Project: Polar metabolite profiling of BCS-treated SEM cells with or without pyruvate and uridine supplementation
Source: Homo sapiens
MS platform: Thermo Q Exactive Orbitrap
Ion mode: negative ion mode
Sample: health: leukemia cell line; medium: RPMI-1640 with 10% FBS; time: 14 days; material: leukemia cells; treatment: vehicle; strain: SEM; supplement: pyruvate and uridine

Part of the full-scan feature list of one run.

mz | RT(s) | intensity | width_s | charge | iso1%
89.024 | 202 | 8.7e5 | 54 | - | -
71.014 | 202 | 2.1e5 | 21 | - | -
94.996 | 202 | 1.4e5 | 10 | - | -
135.030 | 204 | 8.0e5 | 73 | - | -
117.019 | 204 | 6.7e5 | 21 | - | -
122.007 | 204 | 6.4e5 | 34 | - | -
178.984 | 204 | 4.6e5 | 16 | - | -
392.986 | 204 | 3.0e5 | 31 | - | -
552.934 | 204 | 2.8e5 | 13 | - | -
178.929 | 204 | 1.9e5 | 18 | - | -
151.998 | 204 | 1.5e5 | 24 | - | -
213.186 | 204 | 1.0e5 | 6 | - | -
98.025 | 204 | 8.6e4 | 6 | - | -
163.113 | 204 | 8.0e4 | 7 | - | -
448.921 | 205 | 1.9e5 | 22 | - | -
672.910 | 205 | 1.0e5 | 18 | - | -
554.933 | 205 | 8.2e4 | 9 | - | -
398.998 | 205 | 6.6e4 | 13 | - | -
448.919 | 205 | 3.4e5 | 22 | 1 | 19
76.970 | 205 | 2.8e5 | 22 | - | -
848.608 | 205 | 1.5e5 | 9 | - | -
135.056 | 205 | 1.4e5 | 7 | - | -
159.066 | 205 | 1.1e5 | 19 | - | -
370.930 | 205 | 6.9e4 | 15 | - | -
553.940 | 206 | 7.2e4 | 9 | - | -
366.978 | 207 | 1.3e6 | 29 | - | -
136.994 | 207 | 1.2e6 | 84 | - | -
876.869 | 207 | 5.7e5 | 15 | 1 | 55
106.996 | 207 | 2.2e5 | 7 | - | -
145.051 | 207 | 1.8e5 | 12 | - | -
96.999 | 207 | 1.0e5 | 12 | - | -
244.026 | 207 | 7.6e4 | 12 | - | -
427.048 | 208 | 9.9e4 | 5 | - | -
148.988 | 208 | 2.9e5 | 13 | - | -
520.963 | 208 | 2.8e5 | 10 | - | -
414.919 | 208 | 2.1e5 | 12 | - | -
170.001 | 208 | 9.3e4 | 6 | - | -
152.971 | 209 | 1.3e6 | 47 | - | -
209.003 | 209 | 3.3e5 | 52 | - | -
154.015 | 209 | 2.8e5 | 24 | - | -
